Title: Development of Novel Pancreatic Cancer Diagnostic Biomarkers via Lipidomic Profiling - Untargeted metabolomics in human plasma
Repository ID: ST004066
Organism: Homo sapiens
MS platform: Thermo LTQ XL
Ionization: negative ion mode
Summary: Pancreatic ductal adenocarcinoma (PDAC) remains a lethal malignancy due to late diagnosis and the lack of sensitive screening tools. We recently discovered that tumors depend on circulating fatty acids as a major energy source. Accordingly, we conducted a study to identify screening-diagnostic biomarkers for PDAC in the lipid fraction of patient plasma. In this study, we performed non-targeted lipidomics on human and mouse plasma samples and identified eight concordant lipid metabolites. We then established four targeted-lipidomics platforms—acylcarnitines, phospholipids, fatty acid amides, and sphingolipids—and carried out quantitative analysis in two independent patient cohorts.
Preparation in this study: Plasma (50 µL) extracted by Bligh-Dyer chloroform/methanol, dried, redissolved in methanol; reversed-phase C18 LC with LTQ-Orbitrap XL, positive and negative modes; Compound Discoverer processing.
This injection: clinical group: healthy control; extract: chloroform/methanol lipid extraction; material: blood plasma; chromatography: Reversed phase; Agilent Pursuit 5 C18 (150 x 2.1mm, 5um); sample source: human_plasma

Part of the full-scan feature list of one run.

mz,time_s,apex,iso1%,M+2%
554.5,384,1.7e4,-,-
157.0,388,3.0e4,-,-
130.0,388,2.4e4,-,-
243.2,388,1.6e4,-,-
293.2,391,1.3e4,-,-
239.0,391,1.9e4,-,-
733.5,395,3.9e4,-,-
774.5,395,3.9e4,38,-
800.5,400,3.9e4,42,-
138.0,403,2.6e4,-,-
91.0,403,2.5e4,-,-
850.6,403,1.6e4,-,-
233.2,403,1.2e4,-,-
129.0,404,2.2e4,-,-
111.0,404,1.8e4,-,-
824.5,405,1.1e5,47,-
155.0,407,3.5e4,-,-
249.0,409,1.4e4,-,-
800.5,411,4.9e4,44,-
250.1,412,7.8e4,-,-
826.6,412,5.9e4,45,-
239.1,412,1.8e4,-,-
115.2,412,1.2e4,-,-
815.6,414,9.6e3,-,-
115.2,416,1.2e4,-,-
747.6,417,3.3e5,43,11
251.1,422,9.7e3,-,-
850.6,423,1.1e5,51,15
762.5,425,2.0e4,-,-
103.0,426,4.6e4,-,-
773.6,427,1.0e4,-,-
138.0,427,9.0e3,-,-
776.5,429,2.1e4,45,-
582.5,432,1.6e4,-,-
826.6,433,1.5e5,52,14
852.6,437,1.3e4,-,-
129.0,439,3.1e4,-,-
138.0,439,8.7e3,-,-
802.6,441,2.1e5,48,13
746.5,447,1.0e4,-,-
828.6,450,8.9e4,51,13
239.1,451,1.5e4,-,-
115.2,451,1.3e4,-,-
251.1,451,1.0e4,-,-
131.1,451,9.9e3,-,-
111.0,455,2.2e4,-,-
138.0,455,1.4e4,-,-
852.6,455,2.5e4,61,-
810.6,455,1.3e4,-,-
187.1,459,2.1e4,-,-
722.5,461,8.9e4,43,-
495.3,461,5.9e4,31,-
469.3,461,4.8e4,-,-
141.0,461,1.9e4,-,-
127.0,461,3.3e4,-,-
423.4,461,1.8e4,-,-
229.2,461,1.6e4,-,-
113.0,465,2.4e6,2,1
748.5,465,1.6e5,48,12
409.4,465,2.2e4,-,-
145.8,465,1.8e4,-,-
103.0,466,3.1e4,-,-
381.4,466,2.4e4,-,-
181.0,468,9.4e4,-,-
157.0,468,7.0e4,-,-
249.0,468,6.7e4,-,-
698.5,468,6.6e4,37,-
130.0,468,6.0e4,-,-
581.5,468,2.5e4,-,-
139.0,468,2.3e4,-,-
201.1,468,2.1e4,-,-
243.2,468,2.1e4,-,-
344.0,469,2.7e4,-,-
293.2,469,2.2e4,-,-
229.2,469,2.2e4,-,-
111.0,470,2.2e4,-,-
812.6,472,2.1e4,-,-
816.6,472,1.9e4,-,-
138.0,473,1.6e4,-,-
775.6,475,5.3e4,43,-
838.6,475,1.8e4,-,-
115.2,476,9.0e3,-,-
778.6,479,2.9e4,49,-
878.6,479,3.2e4,52,-
145.8,485,9.2e3,-,-
804.6,486,1.8e5,42,13
129.0,490,2.6e4,-,-
127.0,490,1.4e4,-,-
233.2,491,1.1e4,-,-
854.6,495,7.0e4,51,16
251.1,495,9.8e3,-,-
91.0,496,2.1e4,-,-
766.5,496,1.8e4,-,-
138.0,496,9.9e3,-,-
250.1,499,6.2e4,-,-
830.6,506,1.2e5,49,14
742.5,506,8.4e3,-,-
130.0,521,1.9e4,-,-
239.0,522,1.3e4,-,-
175.0,523,1.5e4,-,-
138.0,523,2.0e4,-,-
229.2,523,1.2e4,-,-
750.5,526,1.8e4,-,-
91.0,526,1.6e4,-,-
111.0,526,1.4e4,-,-
129.0,527,1.6e4,-,-
856.6,529,4.5e4,54,-
157.0,539,2.7e4,-,-
249.0,541,1.1e5,-,-
159.1,541,2.0e4,-,-
201.1,541,2.0e4,-,-
316.9,542,4.3e4,-,-
238.9,542,2.4e4,-,-
306.9,542,1.3e4,-,-
384.9,542,1.3e4,-,-
105.0,543,1.7e4,-,-
229.2,543,1.4e4,-,-
103.0,544,4.5e4,-,-
130.0,544,2.7e4,-,-
170.9,544,1.6e4,-,-
344.0,552,1.5e4,-,-
803.6,553,4.7e4,43,-
832.6,567,5.1e4,40,-
829.6,567,2.4e4,42,-
129.0,567,1.7e4,-,-
855.7,568,3.2e4,53,-
219.0,568,9.8e3,-,-
239.0,572,1.2e4,-,-
91.0,572,1.7e4,-,-
111.0,572,1.5e4,-,-
131.1,576,1.3e4,-,-
215.2,581,1.6e4,-,-
243.0,589,1.6e4,-,-
157.0,590,2.4e4,-,-
105.0,608,2.1e4,-,-
227.0,611,1.6e4,-,-
173.1,614,5.6e4,-,-
293.2,614,1.8e4,-,-
344.0,614,1.8e4,-,-
215.2,614,1.6e4,-,-
229.2,621,2.0e4,-,-
113.0,621,6.3e5,-,-
187.1,621,3.2e4,-,-
145.1,621,2.6e4,-,-
201.1,621,2.3e4,-,-
243.0,621,1.6e4,-,-
130.0,629,4.9e4,-,-
105.0,629,2.5e4,-,-
170.9,629,2.3e4,-,-
159.1,629,2.2e4,-,-
103.0,630,6.9e4,-,-
306.9,633,2.6e4,-,-
249.0,636,1.7e5,-,-
181.0,636,1.5e5,-,-
316.9,636,7.9e4,-,-
238.9,636,4.2e4,-,-
175.0,636,4.0e4,-,-
384.9,636,2.8e4,-,-
227.0,636,2.0e4,-,-
242.9,637,2.0e4,-,-
831.7,647,6.2e4,48,-
129.0,647,2.0e4,-,-
127.0,647,1.2e4,-,-
859.7,649,1.3e4,-,-
111.0,650,2.1e4,-,-
857.7,651,7.2e4,52,-
229.2,663,1.4e4,-,-
157.0,666,2.1e4,-,-
138.0,666,2.0e4,-,-
344.0,667,1.6e4,-,-
159.1,668,2.1e4,-,-
666.6,680,4.3e4,-,-
656.6,680,1.7e4,-,-
692.6,681,3.9e4,-,-
682.6,681,1.9e4,-,-
316.9,695,9.3e4,-,-
159.1,695,1.8e4,-,-
157.0,703,2.0e4,-,-
692.6,704,2.2e4,-,-
845.7,714,2.3e4,-,-
201.1,715,2.4e4,-,-
159.1,715,2.1e4,-,-
229.2,718,1.4e4,-,-
306.9,736,3.3e4,-,-
105.0,741,2.8e4,-,-
680.6,743,1.8e4,-,-
240.9,751,2.0e4,-,-
238.9,757,5.1e4,-,-
384.9,757,3.5e4,-,-
130.0,758,7.1e4,-,-
170.9,758,2.6e4,-,-
859.7,779,3.6e4,53,-
201.1,792,2.1e4,-,-
229.2,792,1.6e4,-,-
145.1,798,2.3e4,-,-
159.1,798,2.2e4,-,-
694.6,816,7.2e4,46,-
684.6,816,3.9e4,-,-
711.6,816,2.0e4,-,-
145.1,831,2.0e4,-,-
138.0,836,1.6e4,-,-
201.1,838,2.0e4,-,-
201.1,867,1.8e4,-,-
145.1,880,1.9e4,-,-
240.9,890,2.1e4,-,-
147.0,891,1.9e4,-,-
201.1,917,2.0e4,-,-
159.1,942,2.0e4,-,-
187.1,942,2.6e4,-,-
145.1,942,2.2e4,-,-
233.2,942,1.9e4,-,-
138.0,992,1.6e4,-,-
119.9,1029,4.5e4,-,-
139.0,1029,2.3e4,-,-
147.0,1037,7.9e4,-,-
105.0,1049,5.9e4,-,-
249.0,1052,6.7e5,-,-
316.9,1052,3.4e5,-,-
384.9,1052,1.3e5,-,-
238.9,1052,1.2e5,-,-
378.9,1052,1.0e5,-,-
306.9,1052,9.8e4,-,-
170.9,1052,7.3e4,-,-
362.9,1052,1.0e5,-,-
227.0,1055,3.6e5,-,-
310.9,1055,1.8e5,-,-
295.0,1055,1.8e5,-,-
159.0,1058,5.2e5,14,18
288.9,1058,1.6e5,-,-
148.9,1058,9.0e4,-,-
273.0,1058,8.4e4,-,-
216.9,1058,7.4e4,-,-
304.9,1058,1.1e5,-,-
191.9,1060,7.8e4,-,-
232.9,1060,8.9e4,-,-
129.0,1064,5.5e4,-,-
147.0,1073,1.7e5,-,-
344.0,1079,1.2e5,-,-
91.0,1087,5.1e5,-,-
119.9,1088,1.0e5,-,-
169.0,1093,6.0e4,-,-
306.9,1112,5.0e4,-,-
91.0,1117,3.3e5,-,-
91.0,1122,6.4e5,-,-
306.9,1138,5.4e4,-,-
232.9,1150,4.7e4,-,-
91.0,1152,6.6e5,-,-
378.9,1152,6.5e4,-,-
306.9,1164,5.0e4,-,-
232.9,1168,6.9e4,-,-
157.0,1168,6.6e4,-,-
378.9,1176,8.9e4,-,-
91.0,1179,3.6e5,-,-
91.0,1185,4.5e5,-,-
89.0,1185,6.5e4,-,-
147.0,1194,5.3e4,-,-
